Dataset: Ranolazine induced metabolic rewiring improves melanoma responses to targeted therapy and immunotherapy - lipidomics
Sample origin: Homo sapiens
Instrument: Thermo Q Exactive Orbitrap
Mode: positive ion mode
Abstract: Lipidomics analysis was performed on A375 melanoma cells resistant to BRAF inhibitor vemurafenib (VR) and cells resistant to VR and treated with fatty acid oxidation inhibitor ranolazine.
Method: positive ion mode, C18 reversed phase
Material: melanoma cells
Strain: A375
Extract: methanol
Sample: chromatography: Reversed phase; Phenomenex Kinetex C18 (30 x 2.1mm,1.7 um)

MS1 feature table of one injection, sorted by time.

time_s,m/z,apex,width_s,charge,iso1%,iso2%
221,139.076,2.6e5,100,-,-,-
221,191.107,2.3e5,101,-,-,-
221,153.091,2.3e5,107,-,-,-
221,378.212,1.9e5,101,-,-,-
221,141.091,1.7e5,105,-,-,-
221,1024.920,1.7e5,7,-,-,-
221,466.260,1.6e5,93,-,-,-
221,215.128,1.4e5,105,-,-,-
221,223.133,1.2e5,106,-,-,-
221,213.112,1.2e5,98,-,-,-
221,177.128,1.2e5,97,-,-,-
221,221.118,1.1e5,66,-,-,-
221,374.218,9.1e4,68,-,-,-
222,1062.940,3.0e5,4,-,-,-
222,973.896,3.0e5,9,-,-,-
222,197.201,2.2e5,110,-,-,-
222,227.128,2.0e5,112,-,-,-
222,336.202,2.0e5,100,-,-,-
223,802.742,2.4e5,5,-,-,-
223,751.714,2.1e5,4,-,-,-
223,301.165,1.1e5,70,-,-,-
223,390.212,1.1e5,92,-,-,-
223,327.181,8.7e4,65,-,-,-
223,208.118,8.7e4,66,-,-,-
225,1014.940,2.4e5,4,-,-,-
225,285.170,1.2e5,68,-,-,-
225,369.228,8.0e4,64,-,-,-
225,383.243,6.4e4,63,-,-,-
225,397.222,6.0e4,63,-,-,-
226,448.255,8.7e4,66,-,-,-
226,313.165,7.8e4,66,-,-,-
226,404.228,7.4e4,65,-,-,-
226,367.212,6.4e4,63,-,-,-
227,260.150,9.0e4,68,-,-,-
227,353.342,6.3e4,64,-,-,-
229,290.160,2.6e5,101,-,-,-
229,157.086,1.5e5,110,-,-,-
229,255.123,7.9e4,66,-,-,-
229,213.160,7.5e4,66,-,-,-
229,205.123,7.5e4,65,-,-,-
229,371.207,5.2e4,63,-,-,-
229,350.218,5.0e4,61,-,-,-
229,324.202,4.8e4,60,-,-,-
229,322.186,4.6e4,60,-,-,-
229,189.128,4.6e4,60,-,-,-
229,364.233,4.1e4,59,-,-,-
229,458.275,3.6e4,16,-,-,-
230,183.102,2.6e5,110,-,-,-
230,155.107,1.9e5,115,-,-,-
230,320.207,7.1e4,65,-,-,-
230,346.186,6.7e4,64,-,-,-
230,332.207,6.7e4,63,-,-,-
230,287.149,6.2e4,65,-,-,-
230,331.176,5.6e4,61,-,-,-
230,313.144,5.4e4,61,-,-,-
230,506.297,5.2e4,61,-,-,-
230,337.201,4.9e4,64,-,-,-
230,233.154,4.9e4,61,-,-,-
230,681.484,4.1e4,53,-,-,-
230,413.217,4.0e4,63,-,-,-
231,334.186,2.6e5,103,-,-,-
231,484.270,2.4e5,91,-,-,-
231,318.192,2.0e5,115,-,-,-
231,193.123,1.4e5,112,-,-,-
231,362.218,1.2e5,110,-,-,-
231,284.295,1.1e5,68,-,-,-
231,151.112,8.9e4,69,-,-,-
231,278.160,8.6e4,68,-,-,-
231,225.149,7.8e4,68,-,-,-
231,241.107,6.4e4,64,-,-,-
231,235.133,6.3e4,64,-,-,-
231,355.212,6.2e4,63,-,-,-
231,399.238,6.0e4,61,-,-,-
231,325.165,5.7e4,68,-,-,-
231,464.250,5.2e4,60,-,-,-
231,154.087,4.8e4,63,-,-,-
231,263.164,4.5e4,59,-,-,-
231,127.123,4.4e4,61,-,-,-
231,354.212,4.1e4,56,-,-,-
231,431.244,3.9e4,50,-,-,-
231,258.134,3.9e4,60,-,-,-
231,460.255,3.9e4,56,-,-,-
231,325.238,3.6e4,14,-,-,-
233,201.112,8.4e4,65,-,-,-
233,420.224,5.9e4,61,-,-,-
233,156.158,3.9e4,53,-,-,-
234,242.139,6.7e4,65,-,-,-
234,227.165,4.1e4,20,-,-,-
234,143.071,3.6e4,57,-,-,-
234,125.096,3.4e4,23,-,-,-
234,167.143,3.3e4,10,-,-,-
235,297.170,9.5e4,66,-,-,-
235,299.149,8.3e4,68,-,-,-
235,479.321,6.5e4,61,-,-,-
235,380.228,5.8e4,63,-,-,-
235,425.254,4.5e4,57,-,-,-
235,286.165,4.1e4,61,-,-,-
235,298.165,4.0e4,59,-,-,-
235,317.160,3.9e4,56,-,-,-
235,386.254,3.6e4,9,-,-,-
235,766.583,3.4e4,14,-,-,-
235,472.292,3.2e4,23,-,-,-
235,156.139,3.2e4,12,-,-,-
237,462.234,4.2e4,20,-,-,-
240,444.259,3.5e4,13,-,-,-
240,423.238,3.2e4,13,-,-,-
240,387.181,3.0e4,7,-,-,-
242,291.196,3.3e4,13,-,-,-
244,546.365,4.2e4,55,-,-,-
246,227.207,8.2e4,59,-,-,-
246,213.191,7.8e4,59,-,-,-
246,313.238,5.0e4,61,-,-,-
246,252.228,4.8e4,52,-,-,-
246,266.139,3.6e4,22,-,-,-
246,217.123,3.6e4,29,-,-,-
246,450.307,3.5e4,38,-,-,-
246,548.344,3.5e4,5,-,-,-
246,400.233,3.3e4,12,-,-,-
246,267.232,3.3e4,10,-,-,-
246,502.375,3.2e4,25,-,-,-
246,167.155,3.2e4,17,-,-,-
246,562.396,3.2e4,14,-,-,-
246,321.279,3.1e4,10,-,-,-
246,214.108,2.8e4,13,-,-,-
247,169.134,3.0e4,7,-,-,-
248,548.308,3.6e4,26,-,-,-
248,253.217,3.3e4,9,-,-,-
248,385.186,3.0e4,10,-,-,-
250,534.329,3.5e4,50,-,-,-
250,358.259,3.5e4,29,-,-,-
250,381.191,2.8e4,8,-,-,-
251,238.213,4.9e4,48,-,-,-
251,458.275,3.8e4,37,-,-,-
251,518.370,3.8e4,29,-,-,-
251,406.281,3.4e4,13,-,-,-
251,544.385,3.0e4,16,-,-,-
251,379.321,3.0e4,9,-,-,-
251,335.222,3.0e4,13,-,-,-
252,288.145,3.3e4,13,-,-,-
252,494.297,3.2e4,8,-,-,-
252,455.264,3.2e4,12,-,-,-
252,624.237,3.1e4,13,-,-,-
252,550.323,3.0e4,16,-,-,-
252,356.207,2.8e4,7,-,-,-
253,187.097,7.6e4,66,-,-,-
253,526.318,6.3e4,63,-,-,-
253,198.113,3.4e4,20,-,-,-
255,430.317,4.6e4,59,-,-,-
255,530.334,3.1e4,9,-,-,-
256,576.376,3.3e4,21,-,-,-
257,532.313,3.9e4,44,-,-,-
257,365.197,3.7e4,55,-,-,-
257,327.253,3.2e4,33,-,-,-
259,369.352,3.7e5,5,1,32,-
259,157.123,3.3e4,12,-,-,-
260,419.244,9.9e4,64,-,-,-
260,292.176,9.0e4,65,-,-,-
260,784.586,5.5e4,5,-,-,-
260,337.165,3.2e4,42,-,-,-
260,238.144,3.1e4,10,-,-,-
261,131.118,6.9e4,67,-,-,-
261,211.097,6.2e4,66,-,-,-
261,273.134,6.0e4,63,-,-,-
261,170.090,4.2e4,59,-,-,-
261,348.166,3.5e4,26,-,-,-
261,167.155,3.3e4,7,-,-,-
261,171.138,3.2e4,29,-,-,-
261,149.060,3.2e4,35,-,-,-
261,423.384,2.9e4,12,-,-,-
263,131.071,5.6e4,60,-,-,-
264,340.197,3.8e4,10,-,-,-
265,153.055,7.2e4,65,-,-,-
265,355.176,5.6e4,65,-,-,-
265,546.330,3.8e4,23,-,-,-
265,418.223,3.6e4,31,-,-,-
265,506.334,3.4e4,42,-,-,-
265,210.149,3.3e4,17,-,-,-
265,444.259,3.3e4,27,-,-,-
267,198.149,2.1e5,106,-,-,-
267,251.128,9.0e4,66,-,-,-
267,180.139,6.6e4,65,-,-,-
267,186.113,6.5e4,64,-,-,-
267,320.171,6.4e4,63,-,-,-
267,177.091,5.8e4,64,-,-,-
267,504.281,4.9e4,60,-,-,-
267,388.197,4.4e4,57,-,-,-
267,306.192,4.2e4,60,-,-,-
267,518.297,3.9e4,40,-,-,-
267,548.380,3.7e4,34,-,-,-
267,455.264,3.6e4,25,-,-,-
268,436.270,2.8e5,92,1,29,-
268,478.317,2.0e5,103,-,-,-
268,274.165,1.1e5,66,-,-,-
268,306.155,7.2e4,63,-,-,-
268,270.170,5.5e4,64,-,-,-
268,794.585,4.7e4,39,-,-,-
268,237.113,4.5e4,61,-,-,-
268,430.244,4.3e4,60,-,-,-
268,386.254,3.7e4,50,-,-,-
268,434.312,3.6e4,21,-,-,-
268,548.344,3.5e4,29,-,-,-
268,170.154,3.5e4,10,-,-,-
268,228.123,3.5e4,56,-,-,-
268,282.170,3.5e4,20,-,-,-
268,486.306,3.4e4,35,-,-,-
268,576.375,3.3e4,8,-,-,-
268,125.096,3.3e4,23,-,-,-
268,520.276,3.2e4,17,-,-,-
268,383.353,3.2e4,20,-,-,-
268,297.207,3.1e4,37,-,-,-
268,228.233,3.0e4,9,-,-,-
269,314.160,3.3e4,46,-,-,-
270,259.154,4.8e4,61,-,-,-
270,315.144,4.3e4,61,-,-,-
270,414.234,4.0e4,52,-,-,-
270,436.234,3.7e4,53,-,-,-
270,181.134,3.3e4,16,-,-,-
270,203.092,3.2e4,10,-,-,-
272,406.208,6.0e4,61,-,-,-
272,288.145,3.3e4,23,-,-,-
272,500.358,3.3e4,18,-,-,-
272,274.129,3.2e4,12,-,-,-
273,290.082,6.0e4,55,-,-,-
273,420.260,5.0e4,60,-,-,-
273,398.239,4.3e4,55,-,-,-
273,397.332,4.2e4,55,-,-,-
273,452.250,4.0e4,57,-,-,-
273,437.436,4.0e4,53,-,-,-
273,427.233,3.5e4,25,-,-,-
273,349.202,3.2e4,12,-,-,-
274,125.060,4.0e4,57,-,-,-
274,500.322,3.7e4,18,-,-,-
274,494.297,3.4e4,8,-,-,-
274,338.218,3.3e4,47,-,-,-
274,438.270,2.9e4,10,-,-,-
276,422.239,4.4e4,57,-,-,-
276,203.143,4.1e4,39,-,-,-
276,335.190,3.7e4,48,-,-,-
276,271.051,3.5e4,21,-,-,-
276,303.181,3.3e4,13,-,-,-
276,406.280,3.2e4,12,-,-,-
277,485.274,9.4e4,64,-,-,-
277,300.181,4.7e4,63,-,-,-
277,434.276,4.6e4,59,-,-,-
277,416.227,4.4e4,59,-,-,-
277,372.202,4.1e4,25,-,-,-
277,284.150,4.0e4,56,-,-,-
277,441.248,3.8e4,53,-,-,-
277,418.208,3.6e4,20,-,-,-
277,428.301,3.6e4,38,-,-,-
277,350.181,3.6e4,42,-,-,-
277,367.285,3.0e4,7,-,-,-
278,247.051,1.1e5,64,-,-,-
278,780.570,7.9e4,43,1,49,-
278,364.197,6.6e4,65,-,-,-
278,307.191,5.8e4,64,-,-,-
278,436.255,5.6e4,61,-,-,-
278,721.508,5.1e4,59,-,-,-
278,486.343,4.8e4,56,-,-,-
278,285.134,4.8e4,65,-,-,-
278,390.249,4.5e4,57,-,-,-
278,240.123,4.4e4,60,-,-,-
278,193.086,4.2e4,56,-,-,-
278,313.180,4.1e4,57,-,-,-
278,472.292,3.6e4,21,-,-,-
278,274.274,3.5e4,23,-,-,-
278,340.197,3.4e4,9,-,-,-
278,546.330,3.3e4,10,-,-,-
278,198.113,3.3e4,26,-,-,-
278,256.118,3.3e4,16,-,-,-
278,167.143,3.2e4,13,-,-,-
278,409.259,3.2e4,8,-,-,-
278,157.123,3.1e4,8,-,-,-
278,325.238,2.9e4,14,-,-,-
280,197.118,1.4e5,110,-,-,-
280,185.081,8.8e4,66,-,-,-
280,151.076,7.0e4,65,-,-,-
280,330.192,4.4e4,56,-,-,-
280,216.124,4.3e4,59,-,-,-
280,276.181,4.2e4,60,-,-,-
280,266.139,3.4e4,18,-,-,-
281,530.370,3.8e4,9,-,-,-
281,296.186,3.5e4,21,-,-,-
281,217.123,3.4e4,21,-,-,-
281,326.197,3.3e4,39,-,-,-
282,377.216,1.7e5,89,-,-,-
282,135.081,1.1e5,68,-,-,-
282,241.144,1.0e5,68,-,-,-
282,181.086,9.6e4,70,-,-,-
283,377.197,1.1e5,65,-,-,-
283,199.097,1.0e5,68,-,-,-
283,257.139,9.8e4,69,-,-,-
283,276.145,7.6e4,64,-,-,-
283,229.108,6.1e4,64,-,-,-
283,132.133,4.9e4,61,-,-,-
283,259.118,3.5e4,51,-,-,-
283,275.149,3.3e4,30,-,-,-
285,171.065,8.5e4,64,-,-,-
285,234.134,6.2e4,65,-,-,-
285,132.134,5.5e4,9,-,-,-
285,264.145,5.0e4,57,-,-,-
285,215.092,4.1e4,52,-,-,-
285,214.108,3.2e4,27,-,-,-
286,180.102,3.6e5,8,-,-,-
286,210.134,2.1e5,34,-,-,-
286,166.087,1.1e5,10,-,-,-
286,343.296,1.1e5,8,-,-,-
286,212.059,9.2e4,8,-,-,-
286,332.331,8.0e4,8,-,-,-
286,240.233,4.9e4,9,-,-,-
287,200.060,2.5e5,7,-,-,-
287,277.285,2.3e5,9,-,-,-
287,219.091,2.1e5,5,-,-,-
287,203.113,1.2e5,6,-,-,-
287,133.136,5.3e4,26,-,-,-
287,250.129,3.8e4,5,-,-,-
287,290.269,3.1e4,8,-,-,-
289,193.191,3.3e5,6,-,-,-
289,207.207,2.0e5,6,-,-,-
289,365.106,1.7e5,5,-,-,-
289,399.178,1.4e5,7,-,-,-
289,179.176,1.1e5,5,-,-,-
289,230.248,9.3e4,17,-,-,-
289,184.082,8.9e4,5,-,-,-
289,297.133,6.2e4,64,-,-,-
289,577.520,5.5e4,4,-,-,-
289,283.118,5.4e4,60,-,-,-
289,341.160,5.1e4,66,-,-,-
289,250.251,4.6e4,5,-,-,-
289,236.236,4.3e4,5,-,-,-
289,397.184,2.9e4,5,-,-,-
290,760.586,1.6e5,6,1,47,-
290,786.602,7.4e4,6,-,-,-
290,734.570,4.7e4,6,-,-,-
291,164.921,1.2e5,7,-,-,-
291,278.180,7.4e4,5,-,-,-
